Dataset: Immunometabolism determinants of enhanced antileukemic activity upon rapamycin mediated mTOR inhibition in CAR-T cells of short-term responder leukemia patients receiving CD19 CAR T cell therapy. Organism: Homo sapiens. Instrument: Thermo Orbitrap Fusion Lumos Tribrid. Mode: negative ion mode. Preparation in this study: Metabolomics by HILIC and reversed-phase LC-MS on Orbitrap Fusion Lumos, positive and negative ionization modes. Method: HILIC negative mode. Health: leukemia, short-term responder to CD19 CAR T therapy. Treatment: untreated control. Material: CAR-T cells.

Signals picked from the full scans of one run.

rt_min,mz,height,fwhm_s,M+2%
8.59,116.010,9.9e4,10,-
8.59,256.822,8.5e4,4,-
8.59,78.959,7.5e4,4,-
8.59,171.832,6.6e4,7,-
8.59,258.819,6.5e4,4,-
8.59,116.004,4.8e4,2,-
8.59,261.813,4.4e4,3,-
8.60,210.931,8.7e4,5,-
8.60,221.842,7.4e4,7,-
8.61,213.880,8.2e4,7,-
8.62,74.940,9.8e4,7,-
8.62,176.039,5.0e4,3,-
8.63,130.957,9.6e4,14,-
8.63,180.860,5.4e4,27,-
8.65,174.964,6.9e4,13,-
8.65,198.954,6.5e4,10,-
8.67,115.040,1.3e5,2,-
8.68,158.910,5.6e5,5,-
8.69,102.010,6.5e4,3,-
8.70,125.946,1.0e5,8,-
8.73,108.920,7.8e4,9,-
8.74,94.991,5.9e4,5,-
8.75,102.010,9.4e4,2,-
8.75,116.918,5.5e4,7,-
8.76,87.973,4.2e5,14,-
8.76,142.973,3.5e5,12,-
8.76,140.976,3.4e5,12,-
8.76,195.976,2.4e5,9,-
8.76,193.979,1.7e5,9,-
8.76,123.949,1.4e5,13,-
8.76,144.970,1.2e5,11,-
8.76,108.920,9.5e4,6,-
8.76,248.979,6.6e4,8,-
8.76,301.983,6.0e4,8,-
8.76,91.967,5.5e4,12,-
8.76,303.980,5.0e4,9,-
8.76,354.986,5.0e4,8,-
8.76,356.983,4.8e4,8,-
8.76,328.484,4.8e4,8,-
8.76,329.483,4.8e4,8,-
8.77,89.970,3.0e5,13,-
8.77,74.940,1.7e5,13,-
8.77,125.946,1.3e5,9,-
8.77,197.973,1.2e5,9,-
8.77,106.923,8.6e4,13,-
8.77,94.991,7.3e4,4,-
8.77,462.990,4.6e4,9,77
8.77,127.943,4.5e4,12,-
8.77,330.481,4.3e4,9,-
8.78,122.084,6.5e4,5,-
8.79,136.863,3.9e5,7,-
8.79,138.860,5.5e4,7,-
8.80,117.019,1.7e5,15,-
8.80,115.040,1.5e5,3,-
8.80,77.055,6.6e4,7,-
8.80,128.035,4.8e4,15,-
8.81,139.897,2.8e5,6,-
8.81,112.999,4.6e4,19,-
8.82,88.004,1.4e5,14,-
8.82,122.084,7.2e4,13,-
8.83,114.920,3.6e5,14,-
8.83,141.895,1.8e5,15,-
8.83,94.965,8.4e4,7,-
8.83,143.892,4.3e4,17,-
8.84,139.897,3.2e5,11,-
8.84,102.010,9.6e4,10,-
8.84,130.957,8.8e4,7,-
8.84,170.082,6.7e4,4,-
8.84,218.965,4.6e4,13,-
8.84,118.927,4.3e4,4,-
8.85,194.906,3.9e5,3,-
8.85,159.939,1.9e5,8,-
8.85,210.931,1.8e5,3,-
8.85,208.935,1.8e5,3,-
8.85,213.880,1.0e5,5,-
8.85,212.927,6.7e4,3,-
8.85,195.906,5.6e4,3,-
8.86,160.908,3.3e5,19,-
8.86,116.010,1.2e5,12,-
8.86,116.918,1.1e5,16,-
8.86,116.004,9.1e4,3,-
8.86,196.902,6.9e4,3,-
8.86,118.001,5.5e4,3,-
8.87,137.892,3.5e5,4,-
8.87,219.845,1.5e5,5,-
8.87,78.959,1.2e5,11,-
8.87,221.842,9.4e4,5,-
8.87,258.819,9.2e4,6,-
8.87,261.813,6.6e4,10,-
8.87,132.946,4.7e4,11,-
8.87,259.816,5.0e5,10,-
8.87,144.870,3.0e5,17,-
8.87,146.867,2.9e5,19,-
8.87,96.970,2.9e5,11,-
8.87,261.892,2.5e5,8,-
8.87,263.889,1.6e5,9,-
8.87,256.822,1.0e5,7,-
8.87,299.866,9.6e4,6,-
8.87,297.869,9.6e4,9,-
8.87,148.864,9.4e4,17,-
8.87,253.827,8.6e4,10,-
8.88,160.936,2.1e5,12,-
8.88,115.040,1.9e5,8,-
8.88,129.056,1.7e5,69,-
8.88,213.017,6.2e4,12,-
8.88,219.855,5.4e4,13,-
8.89,123.902,3.0e5,8,-
8.90,130.996,4.5e5,10,-
8.90,132.993,7.0e4,9,-
8.90,144.067,5.8e4,7,-
8.91,321.053,7.2e4,8,-
8.91,507.116,6.6e4,20,-
8.91,415.083,6.1e4,9,-
8.91,198.017,4.3e4,14,-
8.92,319.056,1.5e5,8,-
8.92,317.059,1.0e5,8,-
8.92,413.086,8.6e4,20,-
8.92,179.841,8.5e4,7,-
8.92,411.089,5.3e4,20,-
8.92,215.861,4.7e4,10,-
8.92,217.858,4.3e4,11,-
8.93,227.023,2.9e5,10,-
8.93,509.113,4.7e4,21,-
8.94,138.890,1.2e5,18,-
8.94,187.098,1.1e5,10,-
8.94,198.808,8.2e4,17,-
8.94,216.981,6.9e4,4,-
8.94,196.811,6.2e4,17,-
8.95,156.866,1.3e5,9,-
8.95,176.837,8.1e4,7,-
8.95,109.041,4.6e4,23,-
8.96,239.905,2.1e5,16,-
8.96,164.839,2.0e5,15,-
8.96,110.899,1.2e5,40,-
8.96,371.105,8.6e4,29,-
8.96,152.002,8.0e4,10,-
8.96,129.994,5.3e4,22,-
8.97,123.902,3.1e5,3,-
8.97,172.843,2.4e5,7,-
8.97,174.840,2.3e5,8,-
8.97,154.869,1.9e5,9,-
8.97,241.903,1.4e5,16,18
8.97,151.874,7.8e4,9,-
8.97,282.985,5.2e4,21,-
8.97,157.908,4.5e4,12,-
8.98,157.863,1.7e5,13,-
8.98,193.816,1.5e5,17,-
8.98,128.892,4.5e4,24,-
8.98,243.124,4.2e4,8,-
8.98,162.842,2.1e5,16,-
8.98,182.930,1.3e5,14,43
8.98,209.949,1.2e5,16,-
8.98,166.836,1.1e5,16,-
8.98,134.889,9.0e4,15,-
8.98,181.838,8.1e4,7,-
8.99,117.929,2.5e5,12,-
8.99,122.976,1.1e5,52,-
8.99,280.988,4.2e4,24,-
9.00,137.874,6.1e4,8,-
9.01,123.902,2.8e5,4,-
9.02,201.802,3.8e5,16,-
9.02,137.023,1.6e5,6,-
9.02,134.900,1.0e5,17,-
9.02,236.953,7.0e4,19,-
9.02,249.055,4.7e4,4,-
9.03,213.889,1.8e5,7,-
9.03,215.886,1.2e5,7,-
9.03,134.900,1.1e5,12,-
9.03,265.050,9.9e4,10,-
9.03,173.963,5.7e4,5,-
9.03,125.873,5.2e4,7,-
9.03,125.001,5.1e4,6,-
9.03,194.994,4.9e4,5,-
9.04,186.046,4.1e5,4,-
9.04,99.926,3.5e5,6,-
9.04,135.027,9.1e4,5,-
9.04,213.004,6.7e4,5,-
9.05,87.009,3.6e5,67,21
9.05,115.021,1.8e5,5,-
9.05,134.899,9.6e4,10,-
9.05,155.952,8.1e4,5,-
9.05,221.012,8.0e4,4,-
9.05,257.984,7.6e4,6,-
9.05,273.020,6.6e4,6,-
9.05,241.974,6.6e4,4,-
9.05,386.844,4.4e4,5,-
9.06,243.062,1.2e5,4,-
9.06,206.102,5.6e4,5,-
9.06,171.028,5.3e4,5,-
9.06,201.038,5.0e4,4,-
9.07,117.929,2.3e5,3,-
9.07,89.030,1.7e5,5,-
9.07,97.965,9.1e4,28,-
9.09,224.024,7.4e4,21,-
9.10,263.950,5.5e5,23,-
9.10,238.913,6.8e4,22,-
9.10,226.022,6.4e4,23,-
9.11,118.927,6.3e4,18,-
9.11,304.988,4.9e4,24,-
9.12,134.901,8.1e4,7,-
